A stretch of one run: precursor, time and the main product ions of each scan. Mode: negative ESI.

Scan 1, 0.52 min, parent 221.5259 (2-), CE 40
MZ: 71.013 87.924 88.969 89.024 92.995 99.925 102.948 103.919 104.927 106.943 118.899 123.946 132.958 163.003 176.950 177.955 184.877 190.998 202.888 206.021 218.008 218.039
INTENSITY: 5 41 10 5 4 5 8 100 6 7 5 7 32 6 10 15 4 22 5 33 5 5

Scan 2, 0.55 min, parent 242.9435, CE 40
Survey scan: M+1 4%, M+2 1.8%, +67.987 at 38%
MZ: 118.965 146.960 174.955 196.970 219.916
INTENSITY: 16 76 100 2 3

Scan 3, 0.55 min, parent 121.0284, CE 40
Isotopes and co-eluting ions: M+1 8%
MZ: 51.184 70.921 100.373 121.028
INTENSITY: 5 4 4 100

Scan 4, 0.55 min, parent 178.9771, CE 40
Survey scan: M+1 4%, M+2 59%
MZ: 59.013 71.013 87.008 90.923 90.997 108.021 110.975 122.958 134.987 135.044 136.016 150.953 151.039 161.045 178.977
INTENSITY: 1 1 1 1 37 1 2 10 100 1 1 31 1 1 32

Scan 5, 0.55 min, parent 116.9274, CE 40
MZ: 50.229 62.397 75.236 76.544 82.902 99.925 116.927
INTENSITY: 9 19 10 11 12 25 100

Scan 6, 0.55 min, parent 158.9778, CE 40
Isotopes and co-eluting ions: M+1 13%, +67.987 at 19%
MZ: 70.998 73.029 86.993 97.066 101.025 102.988 114.988 129.020 130.955 130.983 131.008 158.977
INTENSITY: 6 1 12 1 1 31 9 1 1 100 1 7

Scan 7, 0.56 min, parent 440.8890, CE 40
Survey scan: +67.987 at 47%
MZ: 146.960 154.983 174.956 194.954 214.254 232.158 300.991 304.914
INTENSITY: 63 10 100 12 28 13 48 87

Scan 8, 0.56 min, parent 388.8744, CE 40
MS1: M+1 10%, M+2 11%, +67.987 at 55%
MZ: 115.007 146.960 174.955 300.992 301.112 320.889 386.244
INTENSITY: 11 62 100 24 10 20 11

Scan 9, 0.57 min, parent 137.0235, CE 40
MZ: 66.600
INTENSITY: 100

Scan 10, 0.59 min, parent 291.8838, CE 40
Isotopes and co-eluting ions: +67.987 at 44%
MZ: 80.888 87.925 91.093 103.920 216.062 263.874
INTENSITY: 10 12 11 15 100 14

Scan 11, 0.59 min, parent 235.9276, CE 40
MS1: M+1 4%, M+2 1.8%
MZ: 66.072 87.924 103.920 136.863 177.196 216.129 216.156 225.150
INTENSITY: 14 16 32 27 13 35 100 15

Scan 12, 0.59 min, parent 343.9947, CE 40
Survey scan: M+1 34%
MZ: 136.951 298.193 300.008 300.975 344.000
INTENSITY: 48 47 70 63 100

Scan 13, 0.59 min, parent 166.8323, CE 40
MZ: 95.014 98.956 108.021 110.934 114.966 123.045 123.081 124.016 125.024 138.928 139.040 148.900 152.011 166.833
INTENSITY: 4 4 11 11 3 12 5 5 5 100 5 6 55 31

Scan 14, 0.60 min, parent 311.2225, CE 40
MZ: 92.919 99.076 118.966 136.910 146.960 164.928 174.875 174.955 180.884 180.900 242.945
INTENSITY: 8 3 7 12 42 7 4 100 4 8 6

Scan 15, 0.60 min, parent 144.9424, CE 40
MZ: 50.269 73.025 86.455
INTENSITY: 88 91 100

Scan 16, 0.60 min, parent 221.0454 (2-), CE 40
MZ: 58.971 65.354 71.013 92.995 97.029 154.993 156.958 158.925 174.918 176.935 184.877 191.001 192.929 202.890 202.914 206.022 211.086 217.026 217.053 221.046 269.804 301.001
INTENSITY: 11 13 12 13 10 10 12 15 61 15 20 34 100 28 19 60 10 32 46 51 12 13

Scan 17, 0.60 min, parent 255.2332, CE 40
MZ: 58.036 170.987 186.858 186.931 201.837 208.972 215.024 219.848 255.233
INTENSITY: 7 10 11 28 9 22 100 27 63

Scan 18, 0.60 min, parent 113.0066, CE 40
MZ: 51.878 67.848 69.097
INTENSITY: 98 85 100

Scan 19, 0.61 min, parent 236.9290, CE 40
MZ: 103.920 136.862 140.062
INTENSITY: 100 61 41

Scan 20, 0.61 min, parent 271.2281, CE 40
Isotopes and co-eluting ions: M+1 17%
MZ: 79.095 99.926 184.128 216.092 216.117 225.224
INTENSITY: 14 20 13 31 100 16

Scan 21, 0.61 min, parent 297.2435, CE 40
MZ: 160.977 166.924 166.973 216.090
INTENSITY: 50 49 51 100

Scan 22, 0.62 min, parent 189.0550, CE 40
MZ: 56.963 85.930 100.952 103.920 104.927 114.907 116.923 117.034 118.996 124.891 128.996 132.917 141.018 144.897 144.920 144.944 144.960 160.892 160.912 189.058
INTENSITY: 6 19 100 5 5 20 12 11 6 5 6 71 4 31 17 42 47 28 33 13

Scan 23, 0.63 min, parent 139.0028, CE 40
MZ: 50.512 62.403 64.497 64.898
INTENSITY: 55 100 48 54

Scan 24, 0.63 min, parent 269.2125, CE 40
MZ: 147.957 200.881 214.774 214.800 263.741 269.215
INTENSITY: 11 14 42 100 10 28

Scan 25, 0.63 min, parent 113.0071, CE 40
MZ: 50.152 62.410 74.841
INTENSITY: 47 100 46

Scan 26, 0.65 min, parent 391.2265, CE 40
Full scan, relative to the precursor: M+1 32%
MZ: 122.152 135.123 150.915 255.236 300.970 301.011
INTENSITY: 24 27 29 100 73 61

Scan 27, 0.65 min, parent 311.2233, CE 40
MZ: 92.920 117.873 118.966 119.873 136.911 146.960 164.928 174.955 180.901 215.813 215.862 242.948 300.979
INTENSITY: 13 4 8 4 17 51 5 100 9 5 9 11 6

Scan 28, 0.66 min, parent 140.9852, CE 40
MZ: 53.446 80.897 133.505
INTENSITY: 100 84 99

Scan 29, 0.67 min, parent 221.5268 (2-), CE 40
MZ: 50.929 58.402 70.875 78.950 92.995 103.920 113.025 118.753 152.980 158.924 174.919 184.877 190.999 192.928 192.993 202.890 202.915 206.024 217.716 217.741 246.377 300.996
INTENSITY: 11 11 11 10 18 21 14 11 13 13 53 13 20 100 11 11 15 32 60 20 11 22

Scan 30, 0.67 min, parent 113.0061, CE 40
MZ: 59.367 70.358 79.785 81.980 82.273 86.644 109.121
INTENSITY: 67 70 100 73 78 76 72

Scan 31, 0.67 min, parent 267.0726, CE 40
MZ: 125.967 142.947 170.943 178.833 198.889 198.938 220.846 248.926
INTENSITY: 51 78 57 51 73 73 100 59

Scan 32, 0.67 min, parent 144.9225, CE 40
MZ: 79.021 84.227 93.654
INTENSITY: 98 100 90

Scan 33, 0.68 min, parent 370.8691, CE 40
MZ: 156.074 300.990 312.855 370.875
INTENSITY: 27 45 30 100

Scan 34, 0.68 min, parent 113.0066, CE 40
MZ: 62.849 75.414 76.237 80.156 81.794
INTENSITY: 80 100 84 98 89

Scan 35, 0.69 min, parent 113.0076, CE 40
MZ: 77.106 91.260
INTENSITY: 100 82

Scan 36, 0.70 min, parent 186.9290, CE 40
MZ: 71.032 78.958 99.925 103.000 115.921 122.895 125.096 130.922 142.898 142.940 158.891 166.995 186.930
INTENSITY: 8 12 31 11 8 11 100 11 25 18 40 11 24

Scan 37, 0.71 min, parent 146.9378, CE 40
MZ: 55.948 59.283 62.355 80.454
INTENSITY: 66 71 100 77

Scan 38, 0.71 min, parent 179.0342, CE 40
MZ: 59.012 71.012 87.007 90.923 90.997 92.994 94.992 108.021 110.984 122.893 122.958 134.913 134.987 135.045 136.015 150.953 151.039 151.076 161.045 164.011 179.035
INTENSITY: 2 1 2 3 39 2 1 2 1 2 4 2 100 1 1 12 1 1 2 1 9

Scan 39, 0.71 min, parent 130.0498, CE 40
MZ: 50.110 59.800 62.392 69.211 110.640 125.916
INTENSITY: 64 65 100 60 61 58

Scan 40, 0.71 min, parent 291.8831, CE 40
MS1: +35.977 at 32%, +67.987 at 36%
MZ: 58.163 58.498 59.647 60.199 61.407 62.344 164.780 216.209 220.957 221.542 221.565 281.457
INTENSITY: 38 38 56 40 42 44 46 75 51 96 100 58

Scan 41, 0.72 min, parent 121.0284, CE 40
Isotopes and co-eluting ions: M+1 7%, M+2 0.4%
MZ: 62.379 121.029
INTENSITY: 6 100

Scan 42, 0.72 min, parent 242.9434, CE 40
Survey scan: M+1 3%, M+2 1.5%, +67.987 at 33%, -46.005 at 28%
MZ: 63.949 80.010 92.073 118.965 146.960 158.049 168.166 174.955 218.027
INTENSITY: 2 2 2 17 77 2 2 100 13

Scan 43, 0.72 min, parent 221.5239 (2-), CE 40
MZ: 62.384 65.020 66.266 73.289 77.626 78.958 92.995 103.920 158.924 174.921 175.920 176.934 190.999 192.928 202.890 202.914 206.025 217.039 217.065 247.645 300.996 334.390
INTENSITY: 9 7 8 9 8 9 12 13 14 33 8 14 16 100 11 11 27 46 15 7 17 8

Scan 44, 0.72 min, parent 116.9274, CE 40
MZ: 62.364 63.756 83.395 99.925 116.927
INTENSITY: 17 14 13 20 100

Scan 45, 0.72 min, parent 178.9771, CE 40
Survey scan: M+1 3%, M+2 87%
MZ: 59.012 71.012 87.007 90.923 90.997 92.994 108.021 110.984 122.893 122.958 134.913 134.987 135.045 136.015 150.953 151.039 161.045 164.011 178.977
INTENSITY: 2 2 2 2 41 2 2 1 2 4 2 100 1 1 13 1 2 2 38

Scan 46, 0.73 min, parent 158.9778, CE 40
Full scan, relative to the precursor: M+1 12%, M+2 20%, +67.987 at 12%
MZ: 59.013 68.995 70.998 73.029 85.029 86.993 97.065 99.008 102.988 114.988 115.076 129.020 130.983 158.977
INTENSITY: 1 2 5 2 1 11 1 1 28 10 1 3 100 6

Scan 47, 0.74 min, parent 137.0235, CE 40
MZ: 56.548 62.378 65.117 73.880 88.805 91.168
INTENSITY: 95 96 81 86 85 100

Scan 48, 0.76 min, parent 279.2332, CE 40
MZ: 59.043 109.855 123.161 164.928 214.928 232.924 279.233
INTENSITY: 12 14 14 18 24 19 100

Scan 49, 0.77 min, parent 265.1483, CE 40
MZ: 57.958 79.897 96.960 112.985 152.895 219.848 265.152
INTENSITY: 26 23 100 50 59 41 92

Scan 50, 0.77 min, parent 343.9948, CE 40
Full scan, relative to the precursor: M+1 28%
MZ: 70.642 72.471 89.512 119.799 144.107 167.386 215.286 215.333 215.373 221.553 301.004
INTENSITY: 40 34 43 39 40 45 37 78 45 100 50

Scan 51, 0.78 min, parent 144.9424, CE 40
MZ: 52.373 57.824 62.398 62.862 65.480 94.504 98.358 102.512 104.815 112.762 128.373 142.439 143.117
INTENSITY: 61 68 100 58 69 54 64 75 58 63 66 60 62

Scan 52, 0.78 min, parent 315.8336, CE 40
MZ: 77.939 143.056 145.190 177.017 215.784 215.825 219.848 300.995
INTENSITY: 29 27 26 26 53 26 100 43

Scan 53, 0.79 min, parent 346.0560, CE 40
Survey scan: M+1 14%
MZ: 66.904 78.959 96.969 134.047 166.982 219.191 219.217 261.843 300.979 301.012
INTENSITY: 29 91 37 42 30 87 100 33 62 36

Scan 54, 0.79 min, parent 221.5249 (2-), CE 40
MZ: 52.217 69.101 71.013 92.339 92.995 93.614 103.920 113.832 118.900 158.924 164.769 174.921 185.432 191.001 192.928 193.929 206.024 210.426 218.019 301.005 347.425 372.729
INTENSITY: 11 11 13 10 11 10 23 11 16 13 11 43 12 13 100 15 29 11 17 16 11 11

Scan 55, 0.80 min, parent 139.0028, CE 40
MZ: 56.187 93.930 108.836
INTENSITY: 78 89 100

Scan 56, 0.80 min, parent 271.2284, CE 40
MZ: 62.886 111.057 136.838 157.000 166.124 271.229
INTENSITY: 50 48 49 47 39 100

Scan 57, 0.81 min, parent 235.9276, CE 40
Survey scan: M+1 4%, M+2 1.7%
MZ: 105.086 147.941 176.212 219.274
INTENSITY: 43 45 50 100

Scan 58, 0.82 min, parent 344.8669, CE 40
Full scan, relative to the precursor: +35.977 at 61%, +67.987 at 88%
MZ: 115.910 166.992 216.080 300.997
INTENSITY: 9 10 100 25

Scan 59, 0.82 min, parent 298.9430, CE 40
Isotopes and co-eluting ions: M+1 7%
MZ: 79.956 94.924 98.955 138.892 226.767 252.898 298.943
INTENSITY: 16 9 11 8 8 19 100

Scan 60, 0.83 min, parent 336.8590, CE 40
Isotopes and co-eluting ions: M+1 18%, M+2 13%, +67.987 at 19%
MZ: 102.949 146.939 190.928 214.159 214.185 300.984
INTENSITY: 21 24 15 100 59 42

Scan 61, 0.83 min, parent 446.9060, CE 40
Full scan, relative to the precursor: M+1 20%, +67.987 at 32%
MZ: 79.950 139.938 146.961 174.956 214.109 214.165 350.898 385.424 395.912 419.258
INTENSITY: 31 31 32 68 41 100 36 33 34 31

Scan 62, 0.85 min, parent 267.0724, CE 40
MZ: 60.904 183.834 205.054 213.769 220.847
INTENSITY: 7 7 7 100 12

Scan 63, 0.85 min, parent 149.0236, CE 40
MZ: 52.609 53.402 62.408 139.971
INTENSITY: 37 40 100 37

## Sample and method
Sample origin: Triticum aestivum
MS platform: Thermo Q Exactive HF-X Orbitrap
Preparation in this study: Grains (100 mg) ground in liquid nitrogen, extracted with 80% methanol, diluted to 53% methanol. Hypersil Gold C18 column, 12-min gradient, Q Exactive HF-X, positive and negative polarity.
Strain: Zhengmai 7698
Extract: 80% methanol
Method: negative polarity, C18
Material: grain
Sample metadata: chromatography: Reversed phase; Thermo Hypersil GOLD C18 (100 x 2.1mm, 1.9um)
Study: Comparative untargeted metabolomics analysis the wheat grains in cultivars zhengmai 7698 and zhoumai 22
